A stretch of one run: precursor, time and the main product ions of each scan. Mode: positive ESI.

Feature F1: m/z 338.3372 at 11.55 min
mz           rel_int
-------------------------
147.9881     11
157.0200     13
158.0051     12
161.0472     13
162.9857     17
171.0026     17
174.9958     23
176.9997     16
185.0025     12
190.0103     14
256.2653     100
257.2652     22
295.2848     14
296.1497     12

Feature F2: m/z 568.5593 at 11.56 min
mz           rel_int
-------------------------
173.9943     4
188.0292     3
231.0655     3
283.2602     25
284.2934     100
285.2943     25
297.0527     3
302.3009     5
302.3426     8
311.2932     78
312.3247     28
313.3315     11
547.0618     3
568.5634     70

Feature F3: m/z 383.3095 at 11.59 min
mz           rel_int
-------------------------
144.9974     78
157.9865     86
173.9698     73
178.9323     80
182.0177     73
184.0233     83
204.0792     75
215.0876     92
239.1415     88
245.0045     71
254.0972     76
324.3258     100
324.3596     76
343.2082     73

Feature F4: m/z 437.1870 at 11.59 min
mz           rel_int
-------------------------
144.9771     67
149.1012     82
154.9969     76
174.0260     71
191.0461     100
197.0620     68
200.0901     67
228.9996     77
251.1977     80
302.1572     77
325.0831     68
327.0898     71
333.0466     76
414.3214     77

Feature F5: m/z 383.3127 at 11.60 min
mz           rel_int
-------------------------
149.0338     82
169.0230     64
173.0254     59
178.1596     60
178.9714     54
184.9859     46
188.0509     58
193.0244     52
198.0363     69
213.1843     47
233.0104     100
324.3183     46
349.1914     55
353.2005     54

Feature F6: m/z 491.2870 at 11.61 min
mz           rel_int
-------------------------
165.0238     31
199.1037     35
208.8783     31
210.1096     39
270.3224     32
300.1957     35
316.9451     39
318.7939     52
325.1776     31
348.8228     34
390.3007     33
408.7924     30
423.2944     76
489.3374     100

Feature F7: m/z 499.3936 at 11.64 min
mz           rel_int
-------------------------
147.1167     5
157.0201     5
172.1159     7
179.0161     5
184.8853     4
194.0690     6
231.1299     6
236.9376     6
310.1418     5
405.2026     6
496.5609     5
497.2583     4
497.5757     7
499.3935     100

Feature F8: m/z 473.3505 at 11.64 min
mz           rel_int
-------------------------
172.1160     100
173.1217     12
174.1138     5
196.0951     3
209.0757     2
268.0246     2
270.0209     3
286.0757     2
288.0299     4
471.0870     3
471.1255     3
471.3622     4
471.3931     4

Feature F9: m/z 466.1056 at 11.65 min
mz           rel_int
-------------------------
170.0086     22
172.1165     100
205.0000     37
219.0215     47
221.0158     20
229.0391     23
233.0389     21
263.0310     21
281.0536     33
352.2100     22
463.3456     19
464.2968     33
464.3458     19
466.1123     56

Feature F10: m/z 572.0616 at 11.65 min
mz           rel_int
-------------------------
170.1069     31
172.1191     100
285.2884     22
312.2972     22
471.9795     23
472.9632     21
473.9695     41
531.0289     28
531.0552     21
547.0446     26
549.0510     65
550.0546     28
551.0677     19
569.5539     22

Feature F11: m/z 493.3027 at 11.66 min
mz           rel_int
-------------------------
145.0981     65
187.0295     50
190.8729     54
191.0964     100
230.0260     55
233.8172     55
243.0521     67
318.7843     91
318.8087     75
350.8055     64
363.1392     50
408.7684     53
491.2931     96
491.3851     88

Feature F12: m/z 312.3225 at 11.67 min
mz           rel_int
-------------------------
145.0182     6
152.9702     6
161.0976     48
162.1008     28
162.9889     9
173.1715     7
176.0279     6
202.9303     7
206.0590     7
209.0045     9
214.2188     7
270.2773     19
284.2937     11
312.3214     100

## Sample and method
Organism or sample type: Pseudomonas psychrophila
Extract: acetonitrile
Method: Bruker compact qTOF, 90% methanol
Medium: 10% cheese curd agar
Strain: JB418
Project: 20200311 Pseudomonas psychrophila sp JB418 MS2
Keywords: Pseudomonas psychrophila
